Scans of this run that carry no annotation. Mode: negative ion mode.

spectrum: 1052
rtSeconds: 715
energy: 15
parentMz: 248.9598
mz_array: [57.9010, 72.0277, 83.0051, 101.9366, 112.9855, 113.0651, 113.9604, 121.1628, 132.9053, 143.8156, 157.9720, 160.0588, 174.7841, 187.8111, 190.7776, 219.9494, 233.7584]
intensity_array: [39, 100, 98, 32, 92, 80, 29, 55, 33, 43, 37, 29, 41, 47, 31, 29, 45]

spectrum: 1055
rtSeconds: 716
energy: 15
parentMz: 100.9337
mz_array: [86.9366, 100.9325]
intensity_array: [100, 70]

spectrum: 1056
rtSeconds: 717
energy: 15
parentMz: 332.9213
mz_array: [59.0137, 97.9335, 112.9858, 119.0356, 181.9905, 183.0122, 197.9435, 240.0085, 257.2103, 317.9710]
intensity_array: [68, 100, 44, 50, 91, 79, 62, 47, 44, 94]

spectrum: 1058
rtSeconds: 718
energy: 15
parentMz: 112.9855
mz_array: [54.8990, 75.9182, 90.0461, 99.9270, 102.1394, 110.9332]
intensity_array: [47, 32, 100, 42, 96, 53]

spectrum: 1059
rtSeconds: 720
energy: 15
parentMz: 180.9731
mz_array: [50.8754, 128.6466, 157.6204]
intensity_array: [51, 100, 59]

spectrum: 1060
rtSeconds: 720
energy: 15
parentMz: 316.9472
mz_array: [81.0314, 112.9859, 148.0763, 173.2017, 229.0464, 232.0703, 232.9222, 275.0276]
intensity_array: [54, 37, 40, 90, 73, 54, 27, 100]

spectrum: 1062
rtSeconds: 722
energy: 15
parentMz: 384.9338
mz_array: [136.8928, 148.9823, 152.9804, 235.0181, 294.1785, 321.2115, 325.0595, 340.1671, 369.2232]
intensity_array: [57, 100, 41, 84, 57, 68, 49, 41, 65]

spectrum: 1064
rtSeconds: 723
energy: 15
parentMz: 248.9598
mz_array: [75.8925, 97.9330, 98.0513, 101.9408, 105.1282, 108.0789, 123.0289, 136.0578, 136.8748, 166.9079, 169.7893, 171.8606, 172.9073, 173.1960, 185.2345, 194.0064, 210.0794, 212.0276, 230.8327, 231.9640, 239.1373, 245.7665]
intensity_array: [26, 23, 28, 54, 24, 22, 53, 22, 29, 36, 22, 40, 20, 47, 25, 23, 75, 32, 22, 29, 100, 21]

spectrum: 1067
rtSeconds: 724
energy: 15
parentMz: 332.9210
mz_array: [112.9860, 138.0312, 165.9807, 190.9954, 200.9324, 245.0354, 265.1452, 305.1154]
intensity_array: [100, 25, 18, 17, 28, 33, 49, 31]

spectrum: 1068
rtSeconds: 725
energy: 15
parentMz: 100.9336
mz_array: [99.9256, 100.9334]
intensity_array: [100, 69]

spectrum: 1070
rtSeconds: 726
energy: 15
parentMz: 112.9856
mz_array: [61.0637, 63.9696, 64.9504, 68.8916, 78.9998, 95.0085, 99.9270, 99.9428, 107.8628, 109.8863]
intensity_array: [50, 100, 32, 64, 43, 38, 57, 34, 44, 55]

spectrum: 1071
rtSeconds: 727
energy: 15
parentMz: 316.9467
mz_array: [112.9860, 119.0507, 180.9717, 181.1160, 248.1748, 272.2001]
intensity_array: [100, 58, 72, 78, 39, 53]

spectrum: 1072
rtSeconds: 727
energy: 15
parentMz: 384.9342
mz_array: [77.0366, 112.9882, 116.0360, 116.9278, 206.8992, 207.9666, 208.0517, 236.9407, 240.9663, 346.2420, 377.8677]
intensity_array: [51, 92, 54, 41, 100, 41, 59, 51, 73, 46, 54]

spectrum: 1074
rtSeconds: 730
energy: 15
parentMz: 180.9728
mz_array: [99.9266, 113.0105, 113.0576, 137.0085, 166.8646]
intensity_array: [61, 71, 77, 100, 74]

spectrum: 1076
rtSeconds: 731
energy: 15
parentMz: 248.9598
mz_array: [52.0702, 79.8700, 83.9329, 98.8546, 110.9199, 121.1495, 132.1168, 136.0197, 161.1564, 163.0255, 171.9198, 179.8339, 182.0409, 183.1021, 189.1285, 191.0943, 197.0714, 225.8911, 235.1212, 236.0371, 240.7357, 244.8553]
intensity_array: [51, 36, 94, 39, 30, 39, 30, 35, 26, 24, 26, 33, 56, 26, 55, 100, 65, 36, 26, 52, 26, 26]

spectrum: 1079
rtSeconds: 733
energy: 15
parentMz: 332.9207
mz_array: [100.9336, 112.9833, 181.0493, 213.8335, 237.0827, 245.0798, 265.0421, 318.1714]
intensity_array: [65, 79, 29, 35, 52, 44, 100, 65]

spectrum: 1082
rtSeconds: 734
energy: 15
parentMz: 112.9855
mz_array: [70.9823, 80.9980, 94.9478]
intensity_array: [64, 100, 38]

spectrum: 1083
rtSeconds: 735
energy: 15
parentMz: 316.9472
mz_array: [112.9842, 114.9899, 226.0439, 235.0189, 244.8934, 261.0883]
intensity_array: [100, 29, 15, 15, 18, 15]

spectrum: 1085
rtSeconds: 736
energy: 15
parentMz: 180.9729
mz_array: [109.0182]
intensity_array: [100]

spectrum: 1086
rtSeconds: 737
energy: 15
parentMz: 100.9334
mz_array: [99.9263]
intensity_array: [100]

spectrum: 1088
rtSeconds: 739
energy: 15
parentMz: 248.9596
mz_array: [56.9681, 81.0353, 82.0267, 99.9271, 100.1254, 112.9832, 116.9297, 120.9989, 138.8930, 152.0178, 153.1138, 154.8785, 186.8834, 193.1329, 198.9647, 202.1937, 205.1199, 207.0795, 214.0535, 234.9429, 235.1176, 246.8457]
intensity_array: [24, 36, 49, 21, 38, 31, 28, 40, 39, 62, 96, 22, 33, 100, 21, 50, 32, 31, 44, 44, 54, 47]

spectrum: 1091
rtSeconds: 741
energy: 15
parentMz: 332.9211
mz_array: [123.0434, 167.9736, 177.1221, 193.0492, 211.0771, 233.1583, 265.1448, 273.9868, 296.8271, 305.0285, 308.0678]
intensity_array: [81, 50, 31, 29, 77, 100, 62, 29, 31, 37, 29]

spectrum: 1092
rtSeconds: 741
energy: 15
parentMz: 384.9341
mz_array: [112.9840, 118.9280, 216.9883, 220.0372, 225.9123, 256.2343, 312.1729, 319.1544, 323.1879]
intensity_array: [62, 67, 100, 92, 58, 62, 75, 100, 67]

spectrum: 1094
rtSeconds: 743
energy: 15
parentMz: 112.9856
mz_array: [70.9903, 77.9971, 78.9245, 96.1094, 100.9959, 105.9280]
intensity_array: [44, 25, 20, 45, 20, 100]

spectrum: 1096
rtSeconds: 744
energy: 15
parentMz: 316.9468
mz_array: [82.1154, 112.9849, 165.9792, 173.9475, 181.0028, 206.9003]
intensity_array: [36, 100, 29, 20, 38, 22]

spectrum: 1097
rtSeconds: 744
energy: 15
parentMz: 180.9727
mz_array: [83.0252, 119.0484, 156.0575]
intensity_array: [57, 61, 100]

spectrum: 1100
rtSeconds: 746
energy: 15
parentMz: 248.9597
mz_array: [59.0355, 93.9377, 94.9885, 96.9973, 99.9249, 103.1321, 108.0476, 112.9854, 116.9553, 118.9414, 144.9490, 152.1135, 172.9312, 174.0269, 193.1787, 208.0954, 211.0986, 220.1013, 223.0220, 229.0332, 244.7628, 246.8634]
intensity_array: [40, 86, 30, 64, 48, 100, 52, 50, 34, 94, 38, 62, 80, 48, 40, 48, 72, 52, 54, 78, 34, 40]

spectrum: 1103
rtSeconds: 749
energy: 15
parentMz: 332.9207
mz_array: [61.9880, 112.9855, 137.0629, 149.0301, 173.0004, 174.8630, 234.0397, 265.0413, 265.0520, 265.1058]
intensity_array: [34, 100, 54, 33, 40, 28, 32, 26, 26, 28]

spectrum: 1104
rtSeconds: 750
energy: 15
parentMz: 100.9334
mz_array: [99.9234, 99.9274, 100.9260]
intensity_array: [53, 100, 57]

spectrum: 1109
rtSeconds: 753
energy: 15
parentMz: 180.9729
mz_array: [116.9309, 137.0238, 139.0607, 142.0417]
intensity_array: [100, 76, 76, 100]

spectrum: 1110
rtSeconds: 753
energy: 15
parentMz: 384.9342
mz_array: [105.0547, 112.9852, 142.9530, 143.0488, 164.0558, 183.0097, 227.0229, 272.8755, 294.9609, 311.1697]
intensity_array: [32, 100, 18, 23, 29, 49, 16, 15, 16, 17]

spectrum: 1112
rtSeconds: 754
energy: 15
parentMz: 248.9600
mz_array: [119.8825, 121.1532, 148.0553, 165.9780, 185.1066, 191.0853, 194.9819, 196.9616, 207.9982, 222.9796, 224.2728, 234.1093, 243.8937]
intensity_array: [49, 31, 53, 36, 71, 42, 49, 33, 62, 100, 91, 56, 49]

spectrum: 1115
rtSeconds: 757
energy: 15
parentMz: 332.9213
mz_array: [112.9856, 114.9909, 118.0488, 165.0201, 173.0236, 198.9387, 204.9886, 206.0927, 225.0607, 237.0594, 255.1753, 265.0464, 266.1465, 314.2565, 320.6961]
intensity_array: [85, 24, 61, 37, 44, 47, 29, 100, 95, 42, 66, 27, 63, 26, 24]

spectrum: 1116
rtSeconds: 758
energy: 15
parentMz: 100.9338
mz_array: [99.9253, 100.9252, 100.9342]
intensity_array: [100, 83, 97]

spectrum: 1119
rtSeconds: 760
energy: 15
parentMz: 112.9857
mz_array: [99.9260]
intensity_array: [100]

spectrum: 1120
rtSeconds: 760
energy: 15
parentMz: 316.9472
mz_array: [112.9856, 113.1506, 114.9888, 134.8963, 151.0350, 186.0182, 274.1039]
intensity_array: [100, 53, 45, 16, 16, 26, 41]

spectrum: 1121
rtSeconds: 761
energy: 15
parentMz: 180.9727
mz_array: [119.0486, 120.0558, 140.9412, 147.4289]
intensity_array: [65, 35, 40, 100]

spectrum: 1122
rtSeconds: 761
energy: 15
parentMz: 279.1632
mz_array: [81.9620, 96.9596, 96.9640, 98.9547, 125.0597, 156.0058, 162.0023, 179.9928, 191.9515, 207.9871, 214.0255, 214.9202, 233.8291, 237.0389, 255.8876, 279.1624]
intensity_array: [12, 32, 5, 9, 10, 5, 4, 5, 4, 4, 6, 6, 6, 6, 4, 100]

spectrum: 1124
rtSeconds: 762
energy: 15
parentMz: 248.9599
mz_array: [99.9272, 131.0410, 138.8988, 140.9412, 144.1726, 163.9679, 169.1289, 184.9446, 187.9557, 194.0476, 196.0348, 202.0790, 204.9106, 205.1640, 212.8665, 215.9117, 218.0890, 219.8468, 221.9956, 233.0241, 239.1002, 241.0275]
intensity_array: [33, 46, 21, 33, 36, 32, 27, 25, 23, 52, 51, 75, 21, 56, 100, 36, 48, 33, 22, 40, 30, 29]

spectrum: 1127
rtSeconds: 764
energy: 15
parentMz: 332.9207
mz_array: [112.9839, 119.0171, 167.9866, 187.0271, 246.0392, 297.8276, 305.1122, 314.0087]
intensity_array: [100, 53, 34, 52, 40, 40, 31, 47]

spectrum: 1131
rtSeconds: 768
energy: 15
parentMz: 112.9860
mz_array: [99.9259]
intensity_array: [100]

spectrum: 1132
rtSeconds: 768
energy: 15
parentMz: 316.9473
mz_array: [100.9350, 112.9837, 113.1431, 116.9307, 169.0298, 247.0936, 250.0661, 254.9851, 260.9883]
intensity_array: [33, 100, 24, 21, 20, 28, 16, 45, 41]

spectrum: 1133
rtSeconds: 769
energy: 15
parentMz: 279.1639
mz_array: [79.9588, 95.0222, 96.9607, 98.9571, 166.0175, 176.9598, 178.0258, 192.2386, 195.0503, 202.0637, 207.0666, 207.1395, 222.0937, 232.1345, 279.1653]
intensity_array: [6, 4, 15, 5, 3, 5, 3, 4, 4, 5, 5, 4, 3, 4, 100]

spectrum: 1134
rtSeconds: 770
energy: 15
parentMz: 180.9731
mz_array: [54.3892, 77.1071]
intensity_array: [100, 27]

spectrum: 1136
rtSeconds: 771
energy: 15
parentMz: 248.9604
mz_array: [78.0574, 82.9827, 96.8714, 100.9812, 112.9859, 115.0733, 123.0899, 135.0471, 141.8672, 161.0186, 167.1110, 207.1861, 210.0520, 210.2513, 215.0731, 215.7598, 225.7605, 235.1218, 236.0836, 241.9335]
intensity_array: [43, 65, 33, 98, 57, 33, 43, 33, 48, 33, 35, 100, 70, 35, 50, 57, 65, 57, 67, 35]

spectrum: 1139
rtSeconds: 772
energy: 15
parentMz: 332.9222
mz_array: [61.0909, 112.9913, 118.9932, 159.0684, 167.0542, 206.0736, 223.0490, 256.9175, 265.1511, 267.0470, 268.0040, 305.0290, 315.0723]
intensity_array: [31, 44, 62, 69, 31, 35, 100, 40, 54, 31, 50, 48, 60]

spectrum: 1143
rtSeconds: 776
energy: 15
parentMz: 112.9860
mz_array: [99.9270]
intensity_array: [100]

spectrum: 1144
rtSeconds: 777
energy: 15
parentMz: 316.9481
mz_array: [112.9878, 135.0504, 162.0592, 165.0205, 167.9598, 214.9123, 233.1577, 245.1575, 250.1542, 271.1430, 303.1603]
intensity_array: [64, 56, 59, 51, 100, 79, 72, 49, 59, 56, 82]

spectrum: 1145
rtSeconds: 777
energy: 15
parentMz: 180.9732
mz_array: [120.0550, 133.8396]
intensity_array: [100, 72]

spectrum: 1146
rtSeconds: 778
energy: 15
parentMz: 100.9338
mz_array: [99.9257, 100.9284, 100.9370]
intensity_array: [100, 42, 34]

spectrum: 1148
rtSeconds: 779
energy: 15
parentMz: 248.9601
mz_array: [77.9065, 77.9122, 78.8837, 97.9093, 107.9039, 108.9256, 112.0664, 120.0601, 132.8986, 139.9139, 143.9287, 154.8829, 170.9571, 182.0558, 214.9965, 216.2317]
intensity_array: [29, 29, 100, 36, 90, 29, 33, 37, 33, 33, 46, 58, 85, 29, 58, 42]

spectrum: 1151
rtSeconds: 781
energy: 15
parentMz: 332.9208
mz_array: [100.9328, 112.9844, 116.9293, 123.0064, 145.0630, 194.0568, 195.0622, 245.0471, 265.1471]
intensity_array: [52, 85, 89, 52, 54, 30, 100, 37, 52]

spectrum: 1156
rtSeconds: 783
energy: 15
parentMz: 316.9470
mz_array: [96.9616, 112.9864, 156.9715, 210.0782, 241.1642, 252.0708, 266.7191]
intensity_array: [40, 100, 34, 50, 32, 27, 34]

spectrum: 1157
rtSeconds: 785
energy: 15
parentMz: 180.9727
mz_array: [66.4094, 71.1711, 71.8102]
intensity_array: [92, 66, 100]

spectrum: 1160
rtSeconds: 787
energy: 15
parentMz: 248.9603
mz_array: [60.8858, 76.9221, 80.8682, 97.0932, 110.0135, 113.1250, 125.9000, 143.9497, 146.8362, 149.9523, 161.0234, 164.1090, 171.8064, 178.1248, 181.9879, 185.0789, 210.9709, 216.2765, 219.0344, 223.0678, 236.7299, 244.2703]
intensity_array: [100, 80, 64, 50, 41, 91, 34, 68, 57, 61, 45, 50, 59, 52, 70, 48, 52, 41, 55, 41, 66, 93]

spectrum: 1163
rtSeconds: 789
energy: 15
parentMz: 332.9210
mz_array: [106.0418, 112.9835, 112.9878, 113.1159, 128.0354, 129.9765, 130.0572, 153.8741, 178.9956, 196.9401, 208.0344, 212.0537, 245.9808, 265.1472]
intensity_array: [22, 30, 43, 100, 43, 20, 29, 29, 19, 19, 20, 34, 22, 67]

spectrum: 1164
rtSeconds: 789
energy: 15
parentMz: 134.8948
mz_array: [69.4283, 99.9250, 134.8957]
intensity_array: [38, 100, 98]

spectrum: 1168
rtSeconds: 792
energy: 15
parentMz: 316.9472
mz_array: [100.9293, 112.9856, 136.8972, 179.0133, 181.0483, 249.1123, 269.7018]
intensity_array: [22, 100, 20, 27, 50, 23, 38]

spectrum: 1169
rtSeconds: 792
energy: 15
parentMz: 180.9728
mz_array: [52.7310, 83.0254, 112.9995, 119.0510]
intensity_array: [54, 80, 100, 89]

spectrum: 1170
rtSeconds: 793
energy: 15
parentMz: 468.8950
mz_array: [96.9638, 112.9855, 129.9720, 196.0274, 222.9816, 248.9584, 404.9539]
intensity_array: [6, 100, 11, 15, 6, 20, 4]

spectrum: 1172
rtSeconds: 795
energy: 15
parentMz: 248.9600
mz_array: [88.0554, 105.9479, 122.1600, 129.1211, 134.0350, 142.1472, 145.9975, 148.9805, 154.9535, 155.9815, 166.0159, 170.9163, 185.1661, 196.0641, 201.2219, 201.8048, 201.8598, 201.9591, 213.1182, 214.9958, 220.1681, 231.9957]
intensity_array: [26, 84, 27, 51, 26, 25, 32, 96, 42, 26, 44, 79, 62, 45, 22, 71, 100, 25, 45, 30, 23, 22]

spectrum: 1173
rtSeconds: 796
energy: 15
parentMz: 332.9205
mz_array: [96.9598, 112.9869, 115.0403, 139.0531, 219.0899, 265.0490, 265.1391, 276.0337, 294.1367, 330.9327]
intensity_array: [71, 100, 27, 23, 23, 18, 35, 15, 15, 19]

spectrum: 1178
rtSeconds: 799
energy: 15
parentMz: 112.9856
mz_array: [61.8985, 67.9028, 67.9136, 70.1008, 72.0123, 72.8892, 78.9998, 79.9630, 80.9379, 81.8760, 90.0985, 92.8627, 94.9209, 105.1085, 106.0222, 106.1082]
intensity_array: [95, 92, 98, 37, 50, 52, 55, 87, 84, 100, 66, 82, 40, 87, 53, 76]

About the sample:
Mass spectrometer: Waters SYNAPT G2-S
